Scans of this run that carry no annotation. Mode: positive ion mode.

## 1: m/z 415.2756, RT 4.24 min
> 91.0554 12,
> 106.0701 13,
> 109.0682 12,
> 118.0712 13,
> 125.0965 45,
> 143.1053 15,
> 145.0997 11,
> 153.0915 28,
> 157.1036 11,
> 171.1012 65,
> 172.1048 21,
> 189.1103 59,
> 190.1149 16,
> 191.1209 12,
> 197.0090 12,
> 207.1340 12,
> 227.1263 100,
> 236.1040 13,
> 249.1536 11,
> 259.0955 20,
> 261.1090 50,
> 262.1152 15,
> 263.1178 12,
> 270.1487 12,
> 397.2197 43,
> 398.2222 17,
> 407.1891 12,
> 413.2160 20

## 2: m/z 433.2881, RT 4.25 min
> 119.0844 5,
> 125.0944 7,
> 153.0933 5,
> 171.1049 5,
> 189.1136 9,
> 210.0836 4,
> 215.0198 4,
> 227.1287 53,
> 227.2228 4,
> 228.1300 13,
> 241.1434 4,
> 245.1379 100,
> 246.1416 26,
> 259.1597 4,
> 260.1296 4,
> 274.1732 4,
> 296.1635 4,
> 334.0904 6,
> 341.2013 5,
> 392.6694 5,
> 397.2204 21,
> 398.2325 7,
> 400.2343 4,
> 415.2318 57,
> 416.2364 20,
> 427.7341 4,
> 431.2725 6

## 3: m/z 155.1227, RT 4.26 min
> 95.0852 4,
> 109.0605 4,
> 109.1014 100,
> 110.1035 10,
> 119.0844 5,
> 137.0963 31,
> 138.1008 5

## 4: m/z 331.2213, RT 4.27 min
> 99.0423 9,
> 105.0340 18,
> 113.0934 7,
> 148.8817 6,
> 149.0603 100,
> 150.0632 12,
> 151.0608 7,
> 155.1147 6,
> 159.1143 7,
> 165.1314 7,
> 169.0583 7,
> 173.1255 7,
> 177.0916 15,
> 192.0896 6,
> 195.1132 6,
> 218.0654 9,
> 225.1477 6,
> 226.2178 6,
> 227.2198 17,
> 241.1376 9,
> 254.1329 8,
> 261.0540 8,
> 266.0503 8,
> 287.1591 6,
> 295.2300 8,
> 313.0572 7,
> 329.0547 7,
> 331.2238 15

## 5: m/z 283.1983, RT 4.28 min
> 107.0487 100,
> 108.0517 23,
> 117.0687 4,
> 133.0637 9,
> 147.0787 16,
> 173.0993 4,
> 175.1095 9,
> 186.1891 4,
> 189.1277 16,
> 225.1059 5,
> 240.2276 5

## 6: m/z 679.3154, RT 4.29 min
> 103.0552 5,
> 138.0624 5,
> 143.0926 5,
> 171.0364 6,
> 175.1167 5,
> 184.1169 5,
> 189.0868 5,
> 196.1253 5,
> 203.0770 5,
> 236.0092 5,
> 245.0660 5,
> 258.1740 6,
> 262.0860 5,
> 266.0275 5,
> 296.1531 5,
> 301.0970 5,
> 317.1914 6,
> 335.2337 5,
> 337.1054 55,
> 338.1069 12,
> 346.0495 5,
> 355.1476 5,
> 359.1906 7,
> 365.1370 100,
> 366.1408 31,
> 391.2129 5,
> 469.9142 7,
> 677.3926 9

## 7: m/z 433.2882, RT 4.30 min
> 97.1015 8,
> 125.0955 9,
> 171.1018 9,
> 189.1117 9,
> 227.1270 85,
> 228.1304 11,
> 245.1390 47,
> 246.1398 11,
> 397.2205 34,
> 398.2264 9,
> 415.2334 100,
> 416.2363 26

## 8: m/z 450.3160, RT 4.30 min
> 105.0683 7,
> 131.0861 4,
> 139.0531 6,
> 171.1012 11,
> 207.1029 5,
> 216.0910 7,
> 217.0967 5,
> 227.1263 66,
> 227.1627 5,
> 228.1330 6,
> 245.0691 7,
> 245.1382 56,
> 246.1374 6,
> 275.1418 5,
> 297.1735 5,
> 309.1329 4,
> 359.2508 4,
> 396.9752 4,
> 397.2192 28,
> 398.2281 11,
> 409.2455 4,
> 413.3098 4,
> 415.2320 100,
> 416.2370 29,
> 417.2344 7,
> 431.2014 6,
> 431.3145 5,
> 448.2443 6

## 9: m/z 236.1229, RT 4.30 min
> 103.0531 7,
> 105.0332 28,
> 115.0745 7,
> 117.0881 8,
> 153.0170 7,
> 155.0180 7,
> 163.0749 100,
> 171.0315 7,
> 172.1015 7,
> 177.0879 12,
> 179.0374 8,
> 183.0635 8,
> 185.0676 8,
> 189.0430 8,
> 195.1297 7,
> 209.0493 22,
> 217.0799 7,
> 218.1123 7,
> 219.1365 4,
> 225.0954 8,
> 225.1267 9,
> 227.0588 13,
> 229.9973 7,
> 234.0828 16,
> 234.1344 8

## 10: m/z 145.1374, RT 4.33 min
> 97.0677 12,
> 99.0799 11,
> 103.0752 100,
> 104.0122 10,
> 104.0750 11,
> 109.1014 25,
> 110.1006 12,
> 115.0750 47,
> 117.0903 52,
> 118.0980 12,
> 125.0389 10,
> 143.0475 11

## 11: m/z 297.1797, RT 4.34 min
> 107.0491 100,
> 108.0516 10,
> 133.0650 17,
> 278.1778 4,
> 295.1857 4

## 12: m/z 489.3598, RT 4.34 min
> 105.0355 13,
> 149.0565 12,
> 183.0287 13,
> 183.0700 13,
> 201.0773 50,
> 202.0868 14,
> 217.0479 10,
> 219.0927 30,
> 227.1276 17,
> 233.0985 11,
> 236.1041 10,
> 237.1004 25,
> 245.1385 14,
> 261.1076 14,
> 267.1704 12,
> 283.1631 10,
> 294.2814 10,
> 295.1604 16,
> 345.0601 13,
> 345.1953 20,
> 346.1992 14,
> 355.1727 14,
> 360.1863 10,
> 363.2061 100,
> 364.2134 20,
> 365.2009 11,
> 453.2521 21,
> 471.2531 20

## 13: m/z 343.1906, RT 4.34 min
> 95.0509 5,
> 97.0736 6,
> 105.0339 46,
> 123.0438 6,
> 128.9823 5,
> 161.1043 5,
> 163.0757 100,
> 164.0791 18,
> 165.0881 9,
> 165.1315 5,
> 183.0503 5,
> 201.0831 5,
> 203.0574 7,
> 203.1395 5,
> 209.1137 6,
> 211.1333 25,
> 211.1773 6,
> 213.0653 5,
> 219.0896 11,
> 224.0989 5,
> 237.1024 10,
> 247.1671 5,
> 261.1183 6,
> 261.1890 5,
> 263.1882 5,
> 293.2102 7,
> 309.2067 6,
> 311.2230 7

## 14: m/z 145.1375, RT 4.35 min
> 96.9972 13,
> 103.0513 14,
> 103.0757 59,
> 106.0333 18,
> 107.0862 14,
> 109.1027 35,
> 115.0759 40,
> 117.0560 14,
> 117.0908 100,
> 118.0713 15,
> 118.0919 15,
> 119.0824 12,
> 122.0157 14,
> 123.0726 16,
> 124.0427 13,
> 127.1104 22,
> 129.0908 16,
> 131.0271 12,
> 143.0690 14

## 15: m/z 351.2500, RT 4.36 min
> 75.0420 28,
> 105.0692 34,
> 123.0858 46,
> 128.0628 30,
> 141.1138 28,
> 155.1371 31,
> 165.0881 35,
> 169.0119 27,
> 172.1669 26,
> 195.1467 32,
> 196.1088 26,
> 200.1105 30,
> 211.1485 28,
> 213.1089 27,
> 222.1953 31,
> 233.1866 27,
> 246.9832 30,
> 253.1041 26,
> 277.1212 26,
> 281.0270 28,
> 304.2346 26,
> 306.2458 28,
> 319.2011 27,
> 331.1960 27,
> 337.1758 35,
> 348.6846 28,
> 349.1718 28,
> 349.2029 100

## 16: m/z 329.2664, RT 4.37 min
> 93.0726 10,
> 105.0336 42,
> 109.1011 25,
> 120.0585 10,
> 121.0627 9,
> 142.0957 10,
> 144.1197 10,
> 149.0599 100,
> 151.1126 9,
> 155.1075 15,
> 157.1265 40,
> 167.1021 11,
> 195.1384 11,
> 205.0711 9,
> 207.0747 9,
> 211.1299 9,
> 230.0549 9,
> 245.1886 11,
> 260.1491 9,
> 261.1138 12,
> 266.2225 10,
> 277.2221 14,
> 293.2104 20,
> 295.2295 15,
> 296.2288 12,
> 297.2048 9,
> 311.2188 12,
> 312.1904 10

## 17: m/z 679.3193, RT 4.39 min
> 107.0532 6,
> 115.0683 7,
> 136.0886 6,
> 137.0924 6,
> 155.1048 7,
> 228.1500 6,
> 233.0712 6,
> 249.0716 9,
> 253.1294 6,
> 263.1624 7,
> 337.1042 67,
> 338.1064 21,
> 351.2182 6,
> 353.2295 12,
> 363.8216 6,
> 365.1366 100,
> 366.1404 38,
> 367.1390 8,
> 367.2312 6,
> 429.2819 6,
> 434.2559 6,
> 474.7844 6,
> 491.3672 6,
> 525.3182 7,
> 557.2075 6,
> 573.7021 6,
> 677.3447 9,
> 677.3839 7

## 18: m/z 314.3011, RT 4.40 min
> 101.0668 8,
> 105.0338 30,
> 106.0389 17,
> 113.0913 6,
> 123.1176 6,
> 125.0589 8,
> 128.0650 5,
> 139.1111 5,
> 144.1082 7,
> 149.0592 100,
> 150.0618 14,
> 156.1366 6,
> 157.0746 5,
> 163.0736 6,
> 165.1264 5,
> 169.1618 5,
> 171.1004 5,
> 173.1178 7,
> 201.0481 5,
> 214.0968 6,
> 217.1564 6,
> 245.0761 7,
> 245.2022 6,
> 277.2195 6,
> 278.2516 20,
> 279.2101 5,
> 294.0325 5,
> 295.2279 6

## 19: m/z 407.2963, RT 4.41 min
> 93.0649 54,
> 97.1010 48,
> 111.0790 52,
> 121.0396 77,
> 139.0537 52,
> 145.1046 48,
> 151.0120 50,
> 171.1028 71,
> 189.1158 54,
> 207.0974 56,
> 211.0589 48,
> 229.1402 56,
> 233.1895 81,
> 238.1475 50,
> 240.1584 48,
> 251.2003 77,
> 253.1072 48,
> 258.1007 50,
> 262.1216 48,
> 308.1064 50,
> 313.1964 60,
> 339.2341 52,
> 353.2263 77,
> 361.1907 69,
> 370.2549 52,
> 371.2436 98,
> 387.2386 100,
> 405.2186 73

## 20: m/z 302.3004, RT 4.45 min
> 95.0838 5,
> 107.0708 6,
> 109.1034 8,
> 183.1765 10,
> 219.0970 4,
> 234.2229 5,
> 236.0305 4,
> 236.2362 16,
> 237.2227 6,
> 249.2217 5,
> 259.1299 4,
> 261.1113 5,
> 264.2300 9,
> 266.2469 100,
> 267.2513 35,
> 268.2571 7,
> 270.1201 4,
> 284.2603 23

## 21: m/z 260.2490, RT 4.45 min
> 106.0863 100,
> 107.0886 11,
> 108.0899 5,
> 137.1349 9,
> 161.0909 5,
> 164.0789 5,
> 171.0338 5,
> 173.0469 5,
> 189.0567 5,
> 199.1687 69,
> 200.1722 11,
> 207.1358 4,
> 210.1152 5,
> 215.0343 5,
> 215.1042 5,
> 225.1684 4,
> 229.0802 4,
> 242.2087 8,
> 243.2569 4,
> 245.1098 4,
> 258.0845 4

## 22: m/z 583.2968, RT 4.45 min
> 124.0780 57,
> 128.0635 53,
> 133.0843 90,
> 143.0855 69,
> 146.0952 52,
> 151.0533 47,
> 155.0997 43,
> 163.0760 41,
> 177.1138 60,
> 199.1242 81,
> 205.1534 41,
> 258.1516 43,
> 265.1659 47,
> 267.1506 45,
> 271.9030 50,
> 283.0500 41,
> 300.1455 50,
> 311.0655 45,
> 317.1827 41,
> 320.1533 47,
> 331.1929 55,
> 377.2074 50,
> 385.0477 41,
> 387.2061 69,
> 463.2019 52,
> 523.2161 50,
> 524.2183 57,
> 580.3331 100

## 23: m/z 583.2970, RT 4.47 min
> 95.0470 30,
> 105.0345 32,
> 122.0665 29,
> 124.0800 41,
> 131.0679 32,
> 133.0865 55,
> 155.0988 32,
> 177.1122 79,
> 179.0136 37,
> 188.1039 30,
> 190.1217 33,
> 210.0289 34,
> 251.1466 30,
> 261.0984 32,
> 267.0500 30,
> 267.1522 59,
> 301.8463 35,
> 328.2365 30,
> 442.2216 32,
> 489.0954 34,
> 489.4956 33,
> 536.8316 38,
> 547.3114 41,
> 551.3026 34,
> 580.3397 30,
> 580.8478 30,
> 581.3013 40,
> 581.3579 100

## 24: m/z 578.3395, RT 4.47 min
> 95.0838 10,
> 99.0838 10,
> 102.0686 9,
> 151.1170 9,
> 160.0889 9,
> 175.0957 9,
> 179.0004 9,
> 197.0118 16,
> 201.1273 17,
> 211.1090 10,
> 217.0859 9,
> 258.0431 9,
> 261.1079 59,
> 261.1520 13,
> 263.1171 9,
> 275.1353 9,
> 280.1875 10,
> 329.8774 10,
> 333.2043 10,
> 337.1032 100,
> 338.1111 29,
> 339.1287 9,
> 366.1477 9,
> 441.2104 28,
> 442.2189 15,
> 519.3201 13,
> 558.1508 10,
> 578.3423 23

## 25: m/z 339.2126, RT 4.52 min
> 95.0858 4,
> 135.1139 4,
> 139.1134 4,
> 163.0750 6,
> 164.0423 5,
> 215.1423 5,
> 241.0512 5,
> 244.1696 4,
> 245.1959 4,
> 254.0189 4,
> 259.1334 4,
> 286.1965 4,
> 287.1458 5,
> 337.1052 100,
> 337.1936 6

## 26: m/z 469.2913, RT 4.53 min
> 114.9510 60,
> 119.0866 57,
> 132.0623 43,
> 133.1039 45,
> 149.0566 51,
> 155.0553 47,
> 162.0672 47,
> 165.0880 45,
> 211.0935 45,
> 223.1356 49,
> 228.1259 43,
> 235.1122 51,
> 247.0768 47,
> 261.1064 62,
> 285.1615 45,
> 293.1841 47,
> 295.1927 47,
> 306.1552 62,
> 308.2076 45,
> 311.1395 53,
> 334.0869 57,
> 344.7011 55,
> 351.0235 51,
> 353.7292 47,
> 433.2950 74,
> 450.2012 45,
> 453.2637 91,
> 467.2782 100

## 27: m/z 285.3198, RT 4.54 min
> 240.2320 100,
> 241.2348 17,
> 283.1544 4

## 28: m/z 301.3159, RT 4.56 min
> 113.0579 5,
> 240.2327 100,
> 241.2345 19

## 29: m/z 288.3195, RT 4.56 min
> 98.8781 15,
> 105.0324 18,
> 106.0838 100,
> 113.0583 24,
> 129.0567 21,
> 129.9935 15,
> 135.0814 17,
> 145.0973 15,
> 151.0778 17,
> 154.0961 16,
> 163.0963 16,
> 167.1096 17,
> 171.1378 16,
> 174.0186 16,
> 183.0657 18,
> 193.1270 21,
> 193.1657 17,
> 200.1327 19,
> 219.1059 16,
> 233.1499 16,
> 239.0734 17,
> 241.2350 62,
> 253.2189 18,
> 263.0751 17,
> 268.2632 19,
> 271.2007 24,
> 286.2945 82,
> 286.3275 17

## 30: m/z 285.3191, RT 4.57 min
> 106.0860 14,
> 114.0637 6,
> 123.0790 7,
> 123.1121 6,
> 137.1295 5,
> 142.0173 7,
> 144.0550 6,
> 155.0032 7,
> 158.0252 7,
> 163.1090 6,
> 167.1070 7,
> 177.0849 7,
> 191.1235 8,
> 211.1251 5,
> 211.1656 7,
> 215.0955 9,
> 225.1446 6,
> 227.0639 7,
> 240.2322 100,
> 241.2372 5,
> 242.0460 7,
> 247.2204 9,
> 267.0727 11,
> 269.0844 6,
> 270.2794 7,
> 283.1559 6

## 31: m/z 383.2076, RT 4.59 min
> 119.0844 25,
> 121.0976 57,
> 131.0156 33,
> 132.0897 26,
> 137.0947 24,
> 138.0578 24,
> 151.0070 24,
> 183.0367 25,
> 226.1153 24,
> 246.1574 22,
> 287.1943 26,
> 293.1739 26,
> 294.1244 25,
> 295.0799 26,
> 296.0917 22,
> 298.0689 28,
> 300.0700 24,
> 312.1362 22,
> 322.1737 22,
> 323.1436 100,
> 324.1573 26,
> 327.2071 24,
> 360.2126 30,
> 364.1324 25,
> 365.2069 25,
> 368.1956 25,
> 376.1735 26,
> 381.1787 44

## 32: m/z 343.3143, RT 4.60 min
> 105.0330 10,
> 163.0755 31,
> 240.2317 100,
> 241.2351 12

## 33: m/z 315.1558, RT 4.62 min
> 101.0448 6,
> 105.0321 28,
> 106.0394 6,
> 109.0703 5,
> 130.9997 6,
> 131.0908 6,
> 141.0925 7,
> 149.0592 100,
> 150.0643 19,
> 165.0906 5,
> 167.1380 6,
> 189.0897 6,
> 193.1686 7,
> 217.1212 5,
> 228.1049 8,
> 236.0644 6,
> 251.2035 6,
> 253.8479 6,
> 257.1593 6,
> 265.2209 5,
> 272.2083 5,
> 279.1985 6,
> 281.0602 5,
> 281.2069 6,
> 289.1065 6,
> 292.8983 6,
> 299.2166 6,
> 313.2180 7

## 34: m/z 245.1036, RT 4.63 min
> 105.0692 51,
> 121.1042 47,
> 125.0945 43,
> 141.0972 51,
> 152.0914 47,
> 160.9908 43,
> 163.0787 53,
> 171.1042 47,
> 173.1361 57,
> 189.1116 53,
> 199.0228 38,
> 201.0762 51,
> 207.1318 53,
> 214.0968 45,
> 215.0170 40,
> 219.0678 43,
> 220.1019 100,
> 223.1327 49,
> 227.0342 45

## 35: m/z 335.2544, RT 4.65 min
> 105.0348 36,
> 106.0373 26,
> 111.1188 20,
> 147.0775 20,
> 149.0583 100,
> 149.0977 37,
> 150.0631 76,
> 165.0902 22,
> 180.0792 21,
> 194.1341 18,
> 227.1000 19,
> 227.1659 18,
> 231.1023 22,
> 237.1132 25,
> 247.2518 19,
> 263.2010 19,
> 269.1270 21,
> 279.2334 37,
> 284.2288 20,
> 294.0971 21,
> 304.2032 18,
> 309.0598 21,
> 314.0641 19,
> 315.2137 21,
> 317.2143 18,
> 328.1503 24,
> 333.1675 36,
> 333.2171 30

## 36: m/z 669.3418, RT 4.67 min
> 110.0692 62,
> 119.0835 62,
> 131.0856 75,
> 142.0813 58,
> 167.1045 60,
> 169.1004 92,
> 170.1069 88,
> 177.1238 62,
> 181.1078 65,
> 261.0411 58,
> 325.1141 70,
> 337.0973 65,
> 344.2397 58,
> 353.1895 100,
> 393.2448 62,
> 403.2469 62,
> 444.2643 65,
> 506.6756 78,
> 512.3121 60,
> 525.2996 58,
> 540.3290 60,
> 569.5566 58,
> 574.7021 60,
> 578.7079 58,
> 588.8533 65,
> 608.4077 72,
> 609.2491 83,
> 612.2241 70

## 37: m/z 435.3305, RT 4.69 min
> 121.0401 43,
> 139.0465 37,
> 149.1342 36,
> 163.0736 59,
> 179.0589 30,
> 217.0804 30,
> 246.1121 32,
> 255.0975 33,
> 257.0892 34,
> 261.1569 36,
> 262.0927 32,
> 263.1028 39,
> 275.1124 33,
> 277.1244 32,
> 298.0794 34,
> 320.1644 32,
> 322.6666 39,
> 335.1999 32,
> 353.1500 34,
> 370.2014 34,
> 379.2649 30,
> 385.7937 32,
> 399.2364 36,
> 409.1415 32,
> 417.2792 45,
> 418.2810 36,
> 433.2108 37,
> 433.2569 100

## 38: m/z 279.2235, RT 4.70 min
> 99.0423 19,
> 136.1211 17,
> 149.0225 15,
> 149.0929 14,
> 150.0679 13,
> 151.0584 16,
> 165.0038 14,
> 165.1294 14,
> 176.0547 13,
> 178.0600 16,
> 180.0793 16,
> 193.9182 16,
> 195.1328 17,
> 205.1394 20,
> 239.1259 25,
> 240.9464 14,
> 241.0945 16,
> 243.1735 14,
> 248.2326 24,
> 249.1092 18,
> 250.2472 14,
> 262.1507 14,
> 262.2730 16,
> 264.1247 18,
> 264.2117 16,
> 277.1409 15,
> 277.1776 100

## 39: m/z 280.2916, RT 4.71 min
> 111.0791 80,
> 112.0745 35,
> 136.1211 44,
> 139.0103 39,
> 139.1064 52,
> 143.1022 35,
> 153.1214 46,
> 162.1407 41,
> 171.0808 52,
> 182.1583 48,
> 184.0685 39,
> 202.1264 39,
> 213.0769 39,
> 215.1366 35,
> 218.0802 35,
> 240.0645 41,
> 248.2392 68,
> 250.2507 100,
> 262.2548 83,
> 263.2515 28,
> 264.0792 41,
> 268.1756 41,
> 278.1746 35,
> 278.2454 41

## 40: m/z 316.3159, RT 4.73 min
> 96.0829 6,
> 99.0422 5,
> 105.0334 27,
> 106.0348 5,
> 116.0556 5,
> 118.9260 5,
> 123.0724 5,
> 137.0760 6,
> 143.1107 8,
> 149.0587 100,
> 150.0633 8,
> 187.1107 5,
> 197.1931 5,
> 199.1299 5,
> 214.0849 5,
> 248.2405 5,
> 250.2554 7,
> 260.2340 5,
> 261.1052 5,
> 262.2502 7,
> 275.1253 5,
> 279.7017 7,
> 280.2625 44,
> 281.2680 9,
> 296.1634 5,
> 298.2789 12,
> 299.2806 8,
> 305.1365 6

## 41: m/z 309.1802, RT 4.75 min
> 95.0489 35,
> 102.0458 51,
> 105.0702 37,
> 128.0617 58,
> 131.0488 57,
> 131.0856 47,
> 137.0590 75,
> 141.0705 48,
> 147.0422 76,
> 161.0567 96,
> 162.0687 90,
> 163.0732 40,
> 175.0731 56,
> 175.1187 42,
> 179.0856 38,
> 185.0978 34,
> 201.0930 48,
> 213.0912 46,
> 215.0810 41,
> 235.0769 90,
> 236.0776 51,
> 249.1251 100,
> 255.1020 62,
> 267.0973 63,
> 277.1206 92,
> 278.1148 38,
> 291.1999 65,
> 293.2069 38

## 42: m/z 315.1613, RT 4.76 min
> 95.0858 6,
> 105.0327 33,
> 106.0352 16,
> 109.1078 5,
> 115.0341 5,
> 119.0801 6,
> 133.0969 6,
> 139.0312 6,
> 139.1133 6,
> 142.0670 6,
> 148.8380 5,
> 149.0596 100,
> 150.0644 18,
> 163.0659 5,
> 179.1040 5,
> 202.1432 6,
> 211.1280 5,
> 217.1239 6,
> 236.1070 6,
> 236.1650 6,
> 243.1175 8,
> 253.0090 5,
> 261.1406 5,
> 261.1824 6,
> 279.2331 10,
> 281.1167 5,
> 283.2006 5,
> 284.1382 5

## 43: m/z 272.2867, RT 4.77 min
> 104.0702 7,
> 105.0794 5,
> 111.1168 6,
> 117.0667 4,
> 125.1235 4,
> 155.1064 6,
> 156.0770 4,
> 158.9615 4,
> 174.0635 5,
> 177.0904 4,
> 185.0733 4,
> 190.1767 4,
> 204.0531 5,
> 224.2370 13,
> 226.2471 4,
> 227.1631 4,
> 236.2384 11,
> 237.2473 4,
> 254.2481 100,
> 255.2515 18,
> 256.2492 8,
> 257.1945 6

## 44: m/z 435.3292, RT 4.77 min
> 91.0563 26,
> 110.0693 26,
> 113.0596 25,
> 121.0389 38,
> 124.0782 25,
> 139.0464 62,
> 158.0679 35,
> 167.0147 33,
> 189.1122 26,
> 193.0527 33,
> 195.0717 31,
> 217.0802 29,
> 227.1331 35,
> 229.1220 34,
> 235.0849 29,
> 235.1794 39,
> 276.1225 36,
> 278.2244 29,
> 300.0668 26,
> 309.1649 34,
> 323.0417 33,
> 325.1871 30,
> 331.1537 28,
> 383.2869 29,
> 411.7759 26,
> 414.1799 31,
> 419.2490 26,
> 433.2626 100

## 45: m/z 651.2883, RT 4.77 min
> 111.0854 7,
> 177.1089 5,
> 192.1146 5,
> 195.0467 5,
> 205.1252 6,
> 207.0947 5,
> 225.1628 5,
> 231.0300 5,
> 236.1317 6,
> 241.0421 6,
> 278.0984 5,
> 287.0819 5,
> 297.2288 5,
> 299.6709 5,
> 330.8824 7,
> 334.2034 6,
> 335.2075 6,
> 337.1052 100,
> 338.1084 25,
> 339.1089 9,
> 383.1195 5,
> 416.0617 7,
> 448.7220 5,
> 455.8720 6,
> 463.4765 6,
> 532.2538 6,
> 615.3636 8,
> 649.3097 7

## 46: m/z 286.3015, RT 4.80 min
> 105.0733 28,
> 106.0857 24,
> 115.0726 24,
> 117.0668 20,
> 121.1021 24,
> 125.0546 19,
> 125.1302 23,
> 140.1189 23,
> 147.1162 19,
> 149.1294 29,
> 151.1465 24,
> 163.0763 68,
> 164.1571 22,
> 169.1257 24,
> 195.0023 19,
> 210.0781 22,
> 221.1830 31,
> 225.1241 20,
> 227.2070 29,
> 229.1151 28,
> 240.2332 33,
> 251.1658 26,
> 254.2473 23,
> 256.2039 21,
> 267.1980 29,
> 268.2614 100,
> 269.2715 23,
> 270.2792 24

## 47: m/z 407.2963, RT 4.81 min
> 105.0354 34,
> 116.0729 23,
> 121.0388 75,
> 121.0977 23,
> 123.0483 36,
> 147.1113 24,
> 149.0925 27,
> 163.0751 25,
> 171.1198 30,
> 177.0507 24,
> 227.1301 23,
> 237.1471 25,
> 239.1321 23,
> 259.1111 31,
> 263.1464 35,
> 279.0873 25,
> 283.6863 26,
> 294.1587 25,
> 308.2566 30,
> 324.7055 26,
> 342.1701 33,
> 351.2051 24,
> 361.0889 25,
> 369.0242 26,
> 373.2527 45,
> 389.2407 100,
> 404.2900 27,
> 405.2216 26

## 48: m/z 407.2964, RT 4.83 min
> 91.0581 15,
> 93.0443 17,
> 105.0692 20,
> 116.0600 15,
> 121.0393 100,
> 135.0815 21,
> 147.0558 18,
> 167.0737 19,
> 186.0997 17,
> 189.0787 18,
> 189.1225 17,
> 207.1031 18,
> 207.1375 16,
> 233.1926 18,
> 245.0963 18,
> 251.1310 20,
> 253.9999 24,
> 261.1183 16,
> 307.1614 18,
> 367.1600 19,
> 369.2188 16,
> 386.2389 18,
> 388.3478 20,
> 389.2430 90,
> 390.2435 30,
> 397.1895 22,
> 405.2264 18,
> 405.2430 26

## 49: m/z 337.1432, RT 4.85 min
> 99.0483 34,
> 117.0667 34,
> 143.0856 42,
> 151.0096 32,
> 151.9590 32,
> 173.1335 35,
> 209.0591 39,
> 220.1757 44,
> 221.1592 39,
> 223.0941 34,
> 235.1581 32,
> 237.1378 37,
> 257.2519 31,
> 279.1869 31,
> 289.1302 34,
> 291.0706 40,
> 293.0992 34,
> 293.1434 31,
> 295.1313 47,
> 303.2401 73,
> 308.1728 42,
> 319.1787 44,
> 335.1017 37,
> 335.1889 47,
> 335.2190 100

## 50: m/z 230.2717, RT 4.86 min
> 95.0833 13,
> 97.9591 12,
> 100.0024 15,
> 105.0329 11,
> 107.0903 10,
> 115.0705 10,
> 126.0994 13,
> 130.1150 10,
> 148.9910 10,
> 149.0622 24,
> 150.0619 11,
> 156.0323 14,
> 173.1257 11,
> 175.1143 15,
> 179.0909 13,
> 181.0786 11,
> 187.1347 14,
> 190.0397 10,
> 195.1301 12,
> 197.0145 11,
> 198.2166 10,
> 207.0461 15,
> 210.1588 11,
> 211.0648 12,
> 214.0329 11,
> 215.0259 15,
> 221.0499 11,
> 228.2697 100

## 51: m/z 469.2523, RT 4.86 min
> 91.0525 26,
> 105.0724 31,
> 119.0824 43,
> 125.0612 27,
> 131.0931 24,
> 137.1274 26,
> 147.1170 41,
> 160.9909 33,
> 191.1376 27,
> 207.1348 27,
> 229.1271 28,
> 233.0691 26,
> 237.0522 25,
> 261.1111 43,
> 284.1487 26,
> 311.1888 25,
> 311.2169 28,
> 329.1956 28,
> 341.1265 26,
> 344.1553 26,
> 348.1131 32,
> 354.1933 26,
> 390.2113 26,
> 409.1857 100,
> 420.2552 26,
> 427.0893 25,
> 452.2732 26,
> 467.2122 26

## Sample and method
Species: Homo sapiens
MS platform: maXis
Material: skin swab
Title: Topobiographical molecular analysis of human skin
